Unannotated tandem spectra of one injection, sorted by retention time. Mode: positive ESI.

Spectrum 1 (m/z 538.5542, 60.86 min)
data = {183.1724: 2, 211.2277: 2, 239.2534: 87, 267.2817: 100, 272.2848: 13, 282.3069: 3, 284.3207: 3, 295.2903: 2, 300.3732: 16, 323.3377: 9, 520.5887: 19, 521.3577: 5}

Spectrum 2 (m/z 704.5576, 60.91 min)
data = {313.2903: 19, 364.2753: 4, 392.3067: 100, 392.9203: 3, 686.6202: 17}

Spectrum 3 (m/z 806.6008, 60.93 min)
data = {184.0787: 3, 292.3005: 3, 389.3557: 19, 390.2912: 100, 391.3384: 4, 416.3054: 11, 417.3685: 41, 418.3298: 59, 444.4276: 6, 468.3763: 4, 540.4285: 2, 621.6312: 3, 665.6622: 25, 762.6157: 3, 788.6855: 25, 789.7093: 2}

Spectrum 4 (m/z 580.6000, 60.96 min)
data = {281.2831: 5, 296.2826: 7, 517.5950: 5, 520.5707: 3, 524.6703: 4, 525.4658: 7, 534.6215: 4, 535.5572: 5, 539.6146: 2, 544.7341: 3, 545.5283: 4, 548.6393: 2, 550.5212: 2, 562.5641: 100, 563.5744: 60}

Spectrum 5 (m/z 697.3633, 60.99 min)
data = {305.3339: 20, 322.3284: 3, 323.3582: 100, 340.0420: 30, 678.0839: 3, 679.0785: 7, 680.2398: 91, 680.9468: 2}

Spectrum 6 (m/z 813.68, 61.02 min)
data = {184.0574: 100, 185.1528: 6, 207.9825: 2, 628.6036: 15, 726.6038: 3, 753.7052: 2, 754.5920: 3, 755.6385: 6, 795.7769: 14}

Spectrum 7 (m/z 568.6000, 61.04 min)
data = {268.2786: 3, 284.3181: 3, 505.5868: 8, 513.5157: 3, 532.6799: 3, 549.7687: 10, 550.6360: 100, 551.5978: 21}

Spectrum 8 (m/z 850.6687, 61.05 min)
data = {184.0583: 100, 185.0811: 2, 480.5676: 5, 665.7153: 2, 667.6675: 4, 709.7540: 11, 791.6937: 22}

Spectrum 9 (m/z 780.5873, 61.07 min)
data = {389.4136: 38, 390.3377: 3, 392.3121: 100, 393.0340: 2, 512.3642: 2, 639.6337: 5, 762.7020: 14}

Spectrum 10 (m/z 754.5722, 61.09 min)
data = {363.2962: 24, 364.2432: 5, 392.2870: 100, 392.9296: 3, 613.5622: 2, 736.6438: 15}

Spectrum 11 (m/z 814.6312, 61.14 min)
data = {184.0865: 100, 185.0874: 17, 186.1247: 3, 629.6440: 4, 630.6786: 33, 797.7666: 10}

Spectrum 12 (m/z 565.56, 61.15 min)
data = {267.2680: 5, 281.2949: 47, 282.2789: 100, 283.2822: 5, 299.3055: 97, 300.3083: 5, 309.3261: 48, 310.3100: 100, 311.3135: 6, 327.3365: 96, 328.3401: 6, 547.5570: 5, 548.5737: 2, 565.5673: 35}

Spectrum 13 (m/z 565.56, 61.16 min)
data = {267.2444: 2, 281.3120: 92, 282.2484: 19, 299.3120: 27, 309.3589: 100, 310.3074: 16, 327.3380: 33, 509.2906: 3, 546.6053: 2, 547.5443: 23, 548.5449: 6}

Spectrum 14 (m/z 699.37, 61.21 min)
data = {324.3925: 30, 325.3903: 42, 340.1923: 16, 341.1455: 9, 342.1186: 10, 426.4055: 19, 439.4901: 8, 454.4385: 10, 475.4116: 37, 538.6396: 11, 552.6539: 29, 568.7921: 35, 641.8858: 13, 643.5668: 13, 664.6345: 12, 681.0494: 35, 681.7883: 100, 682.4650: 92}

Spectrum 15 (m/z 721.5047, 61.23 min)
data = {153.1144: 4, 184.1226: 100, 185.1516: 28, 305.3572: 6, 311.3036: 3, 448.5405: 2, 495.5707: 3, 591.7983: 3, 629.5757: 3, 631.6422: 3, 663.6336: 16, 665.7518: 3, 668.0813: 3, 676.8296: 10, 686.8939: 6, 691.5866: 3, 703.8673: 17, 704.7609: 8}

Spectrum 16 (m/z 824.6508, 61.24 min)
data = {184.0285: 100, 683.6592: 57, 765.6603: 6, 807.6693: 11}

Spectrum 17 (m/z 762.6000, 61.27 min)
data = {184.0660: 100, 185.0621: 5, 294.3209: 21, 577.5828: 37, 619.5597: 2, 620.6741: 3, 621.6646: 28, 638.7386: 3, 663.6907: 2, 704.6682: 4}

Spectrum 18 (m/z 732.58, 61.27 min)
data = {184.0732: 100, 313.2736: 5, 314.2766: 7, 315.2802: 3, 339.2888: 22, 340.2921: 38, 341.2953: 23, 364.2605: 5, 365.2640: 7, 366.2667: 4, 367.3203: 25, 368.3235: 46, 369.3265: 31, 392.2916: 4, 393.2953: 6, 394.2976: 4, 591.5718: 6, 714.5715: 2}

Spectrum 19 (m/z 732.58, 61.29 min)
data = {184.0556: 29, 339.2665: 13, 340.2889: 20, 341.3301: 12, 364.2624: 71, 365.2892: 100, 366.2936: 55, 367.3602: 16, 368.3434: 30, 369.3371: 22, 392.3151: 59, 393.2999: 95, 394.3135: 59, 418.3476: 11, 419.2938: 21, 420.3162: 15, 591.6105: 69, 714.6312: 72}

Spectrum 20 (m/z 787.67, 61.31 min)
data = {184.1274: 100, 646.6838: 17, 769.7814: 17}

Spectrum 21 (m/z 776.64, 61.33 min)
data = {184.0731: 100, 185.0766: 21, 186.0773: 8, 652.5997: 16}

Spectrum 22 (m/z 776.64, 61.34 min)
data = {184.0586: 69, 185.0434: 14, 186.0343: 5, 652.6544: 100, 733.5493: 6, 776.6514: 12}

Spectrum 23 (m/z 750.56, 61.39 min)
data = {124.9995: 3, 184.0730: 100, 185.0765: 25, 186.0771: 10}

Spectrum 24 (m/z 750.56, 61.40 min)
data = {184.0708: 100, 185.0303: 27, 186.0676: 12, 364.3636: 4, 387.3035: 2, 390.3354: 8, 626.6693: 10, 732.6387: 4}

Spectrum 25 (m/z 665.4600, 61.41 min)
data = {309.2777: 4, 311.2940: 3, 496.2671: 5, 497.2704: 8, 551.3280: 4, 552.3305: 39, 553.3337: 86, 608.3933: 19, 609.3961: 100, 665.4592: 35}

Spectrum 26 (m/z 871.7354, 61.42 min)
data = {184.1310: 4, 493.4780: 4, 577.6230: 3, 633.6425: 4, 674.7690: 3, 684.7080: 4, 685.6786: 13, 686.6832: 89, 687.7391: 3, 688.6129: 23, 689.7182: 9, 811.6627: 10, 812.6475: 100, 813.6399: 61, 836.7530: 3, 843.7603: 3, 853.8386: 16, 854.8871: 3}

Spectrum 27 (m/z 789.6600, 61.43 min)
data = {184.0554: 100, 185.0563: 19, 186.1136: 6, 604.5645: 5, 771.7074: 17}

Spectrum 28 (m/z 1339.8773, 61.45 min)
data = {311.3483: 10, 632.7299: 60, 650.7861: 22, 723.3394: 14, 774.7773: 44, 788.8020: 26, 794.6998: 21, 956.7715: 22, 971.5380: 23, 974.9070: 62, 1118.0959: 20, 1119.0476: 100, 1136.5676: 17, 1137.2092: 11, 1177.4735: 13, 1178.2743: 23, 1307.8136: 12, 1321.8933: 68}

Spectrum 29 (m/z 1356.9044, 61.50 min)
data = {621.3693: 21, 748.7282: 63, 749.7879: 29, 761.5264: 28, 762.6979: 21, 773.6669: 40, 774.7305: 24, 787.6202: 23, 788.9391: 37, 789.9246: 26, 790.8490: 32, 813.6802: 100, 889.7616: 32, 1030.8899: 30, 1049.4771: 26, 1157.3364: 22, 1228.7272: 30, 1339.3519: 40}

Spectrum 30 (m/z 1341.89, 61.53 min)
data = {309.3813: 11, 568.5743: 19, 594.8270: 18, 634.7977: 11, 711.8726: 11, 745.8688: 13, 746.7217: 24, 748.8385: 89, 774.8267: 100, 775.8366: 45, 790.8049: 13, 795.2855: 14, 837.8986: 11, 874.8078: 29, 875.8765: 15, 1138.8047: 15, 1231.2720: 16, 1323.8052: 45}

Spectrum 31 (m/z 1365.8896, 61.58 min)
data = {97.0537: 5, 134.0239: 5, 144.0595: 5, 158.8218: 5, 160.8594: 5, 174.9720: 5, 184.0730: 12, 274.7137: 5, 275.3090: 5, 355.9614: 5, 395.0856: 6, 663.9419: 5, 713.5860: 5, 847.0204: 7, 1365.8774: 100}

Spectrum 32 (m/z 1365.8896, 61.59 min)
data = {658.8030: 21, 774.7252: 12, 798.8948: 15, 800.6548: 68, 813.6954: 99, 814.8068: 67, 982.8114: 23, 996.7511: 14, 998.8282: 87, 999.8234: 74, 1000.8588: 38, 1121.0284: 19, 1145.0533: 19, 1160.8901: 43, 1161.8865: 47, 1162.9781: 39, 1236.2561: 16, 1347.9288: 100}

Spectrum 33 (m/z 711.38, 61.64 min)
data = {309.3572: 2, 319.3595: 26, 337.3912: 100, 339.9885: 28, 342.4153: 4, 565.5748: 4, 580.7404: 3, 587.6232: 4, 655.5104: 10, 692.8040: 11, 694.2374: 91}

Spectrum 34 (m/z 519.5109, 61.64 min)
data = {95.0850: 62, 97.1007: 43, 109.1008: 100, 111.1165: 39, 113.0593: 24, 123.1165: 97, 137.0957: 19, 137.1323: 99, 141.0907: 21, 151.1478: 50, 163.1478: 18, 165.1271: 25, 165.1634: 36, 179.1425: 20, 179.1792: 30, 183.1377: 51, 207.1739: 24, 501.5016: 31}

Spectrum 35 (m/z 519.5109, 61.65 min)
data = {239.2674: 7, 267.2528: 9, 281.2881: 9, 295.2559: 11, 309.2770: 13, 323.3021: 13, 337.3140: 15, 351.3675: 17, 365.3502: 18, 379.3631: 18, 393.3705: 18, 407.4094: 14, 421.4171: 16, 435.4411: 21, 449.4485: 13, 463.4730: 9, 483.5096: 11, 501.5373: 100}

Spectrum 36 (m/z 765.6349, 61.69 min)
data = {184.0243: 20, 198.1538: 14, 316.2798: 13, 368.3684: 100, 369.3137: 65, 378.3147: 8, 406.3065: 13, 450.4820: 8, 451.5102: 10, 481.3508: 69, 482.3560: 67, 568.5270: 30, 569.5265: 36, 625.6495: 16, 690.5821: 43, 691.6016: 74, 748.6352: 11, 749.5622: 9}

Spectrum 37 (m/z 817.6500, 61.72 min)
data = {184.0734: 100, 185.0554: 22, 186.0292: 7, 631.6598: 2, 632.6237: 21, 799.7294: 7}

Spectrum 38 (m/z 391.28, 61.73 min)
data = {71.0790: 14, 113.0823: 33, 149.0232: 99, 167.0085: 22, 233.1329: 2, 260.9957: 18, 279.1284: 100, 293.3191: 3, 294.3204: 17, 373.4149: 4}

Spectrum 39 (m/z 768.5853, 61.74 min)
data = {184.0412: 5, 280.3166: 2, 364.3371: 3, 377.3184: 33, 378.2623: 68, 391.3609: 28, 392.2769: 100, 392.9333: 3, 406.3021: 7, 627.5448: 21, 709.5873: 2, 750.5878: 29}

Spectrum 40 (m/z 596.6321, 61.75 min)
data = {268.2993: 2, 284.2940: 1, 296.3305: 5, 298.3098: 1, 300.3257: 1, 312.3253: 5, 324.3619: 5, 328.3558: 1, 340.3565: 5, 343.3386: 1, 352.3934: 2, 368.3876: 2, 534.5978: 1, 550.5912: 1, 560.6112: 2, 577.6092: 2, 578.6226: 13, 596.6323: 100}

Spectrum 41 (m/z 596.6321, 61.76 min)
data = {550.6345: 7, 560.6707: 9, 578.7128: 100, 579.6819: 45}

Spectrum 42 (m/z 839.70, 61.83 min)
data = {184.0399: 100, 370.4308: 3, 371.4430: 3, 468.5421: 53, 469.5354: 88, 470.5613: 25, 653.9155: 2, 654.6027: 25, 656.6498: 6, 779.6880: 7, 780.6177: 34, 781.6695: 3, 821.7342: 26}

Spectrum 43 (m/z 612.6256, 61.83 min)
data = {296.3305: 20, 324.3619: 26, 352.3931: 22, 398.3983: 12, 408.4554: 11, 426.4299: 27, 440.4450: 10, 454.4606: 26, 468.4764: 25, 482.4924: 12, 496.5078: 16, 510.5237: 21, 524.5388: 20, 538.5543: 24, 552.5701: 31, 566.5861: 36, 594.6173: 33, 612.6219: 100}

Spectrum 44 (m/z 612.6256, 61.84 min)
data = {296.3565: 9, 324.3821: 14, 352.4161: 13, 398.4557: 5, 426.4677: 11, 454.4854: 12, 468.5240: 12, 482.4447: 7, 496.5467: 8, 510.5455: 10, 524.5777: 11, 538.6020: 12, 550.7272: 5, 552.6111: 14, 566.6220: 17, 578.7245: 5, 594.6430: 100, 595.5654: 7}

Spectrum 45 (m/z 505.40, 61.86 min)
data = {109.0957: 7, 123.0956: 8, 125.1300: 5, 139.1027: 5, 193.1888: 9, 223.2715: 2, 309.3075: 4, 337.4090: 4, 379.4630: 5, 389.4228: 4, 393.4764: 2, 403.4213: 3, 429.4623: 3, 435.4631: 3, 447.4650: 5, 486.5605: 6, 487.5434: 100, 488.4934: 4}

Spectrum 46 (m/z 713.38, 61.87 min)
data = {319.2867: 10, 337.3759: 33, 338.3354: 24, 339.3551: 22, 342.1363: 18, 439.4209: 29, 440.4868: 31, 454.4693: 10, 467.4185: 14, 468.5369: 22, 523.2383: 7, 524.6364: 13, 538.6222: 7, 596.7265: 10, 657.5942: 7, 676.9482: 9, 695.1237: 19, 696.2937: 100}

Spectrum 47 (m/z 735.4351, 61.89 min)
data = {184.0514: 17, 322.0156: 23, 361.3734: 31, 379.3468: 100, 594.7346: 2, 716.8531: 2, 718.2951: 53}

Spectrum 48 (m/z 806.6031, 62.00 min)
data = {91.0537: 13, 93.0694: 11, 95.0851: 13, 105.0695: 12, 107.0851: 9, 117.0696: 8, 119.0852: 18, 121.1008: 13, 129.0544: 11, 131.0853: 11, 133.1009: 15, 203.1791: 20, 269.2258: 9, 348.3619: 22, 361.2729: 100, 387.2885: 32, 415.3199: 25, 446.3385: 45}

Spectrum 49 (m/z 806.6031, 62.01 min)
data = {361.2687: 16, 387.3153: 5, 392.3176: 15, 415.3245: 6, 420.3297: 14, 446.3317: 100, 447.0102: 2, 665.5949: 7, 788.6438: 16}

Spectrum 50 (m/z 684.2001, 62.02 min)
data = {147.0654: 15, 149.0446: 49, 167.0551: 6, 207.0321: 15, 221.0841: 50, 223.0634: 7, 225.0426: 38, 239.0945: 15, 266.9986: 20, 281.0506: 25, 285.0091: 37, 299.0612: 18, 324.9858: 13, 341.0171: 100, 355.0694: 28, 359.0278: 74, 400.9840: 21, 418.9945: 6}

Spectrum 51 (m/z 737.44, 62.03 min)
data = {184.1474: 7, 322.0073: 20, 323.0093: 11, 323.9948: 23, 361.3531: 32, 362.3480: 18, 363.3691: 23, 378.4280: 4, 379.3850: 100, 380.4081: 51, 381.3781: 66, 591.6482: 5, 612.7111: 4, 613.6593: 9, 681.6318: 3, 718.8800: 14, 719.9113: 56, 720.5247: 89}

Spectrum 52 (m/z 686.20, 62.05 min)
data = {149.0445: 50, 221.0840: 65, 223.0797: 20, 225.0429: 36, 239.0948: 24, 281.0505: 23, 285.0091: 20, 341.0170: 92, 342.0175: 56, 343.0150: 100, 355.0696: 58, 356.0700: 37, 357.0670: 67, 359.0277: 67, 360.0281: 42, 361.0257: 76, 429.0883: 25, 431.0867: 54}

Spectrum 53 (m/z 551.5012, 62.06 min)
data = {95.0851: 34, 97.1008: 11, 109.1009: 23, 111.1165: 5, 123.1166: 16, 125.1321: 2, 137.1323: 8, 139.1483: 1, 151.1478: 3, 165.1633: 2, 179.1796: 1, 211.2050: 2, 221.2259: 3, 239.2366: 21, 383.1385: 1, 439.2027: 5, 495.2654: 11, 551.5027: 100}

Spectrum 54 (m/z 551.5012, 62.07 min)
data = {123.1091: 14, 137.1269: 10, 165.2036: 6, 211.2655: 8, 239.2339: 100, 267.1888: 7, 297.3721: 3, 495.3348: 86, 496.2683: 4, 532.5751: 5, 533.6296: 20, 534.6119: 27}

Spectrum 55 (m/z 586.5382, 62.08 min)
data = {285.1735: 7, 291.2341: 4, 313.2770: 52, 341.2780: 7, 357.4194: 10, 358.4132: 4, 371.4286: 5, 468.5285: 21, 469.5219: 100, 474.5469: 5, 512.5642: 4, 523.5713: 39, 530.4994: 7, 550.5823: 6, 551.5581: 58, 567.6945: 9, 568.5887: 83, 569.4545: 54}

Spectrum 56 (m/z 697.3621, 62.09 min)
data = {305.3443: 16, 311.3503: 5, 323.3398: 82, 340.1345: 33, 566.6746: 7, 585.4838: 3, 639.7794: 3, 640.6498: 3, 641.5709: 19, 661.6396: 2, 678.6904: 17, 680.1732: 100, 680.8771: 3}

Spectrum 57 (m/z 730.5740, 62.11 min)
data = {339.2941: 20, 364.2809: 50, 367.3227: 14, 392.2963: 100, 418.3500: 8, 420.3425: 12, 712.0322: 3, 712.6725: 24}

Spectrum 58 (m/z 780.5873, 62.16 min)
data = {361.3102: 22, 389.3691: 6, 392.3335: 17, 420.3738: 100, 421.0256: 2, 639.6506: 4, 762.6819: 16}

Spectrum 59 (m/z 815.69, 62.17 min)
data = {184.0395: 100, 185.0594: 25, 186.0846: 7, 630.5840: 9, 797.7384: 28}

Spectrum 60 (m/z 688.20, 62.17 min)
data = {149.0446: 44, 221.0836: 46, 222.0849: 23, 223.0800: 35, 225.0429: 29, 341.0171: 33, 342.0176: 36, 343.0146: 100, 344.0146: 35, 345.0126: 40, 357.0669: 58, 358.0674: 24, 359.0584: 24, 360.0285: 27, 361.0250: 76, 362.0264: 30, 363.0240: 30, 431.0862: 26}

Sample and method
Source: Homo sapiens
Mass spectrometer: LTQ Orbitrap Velos
This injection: method: lipidomics, positive mode, HSS T3 column, LTQ Orbitrap Velos; extract: MPLEx chloroform phase (lipids); material: primary human microvascular endothelial cells; treatment: mock infection; time: 36 h
Project: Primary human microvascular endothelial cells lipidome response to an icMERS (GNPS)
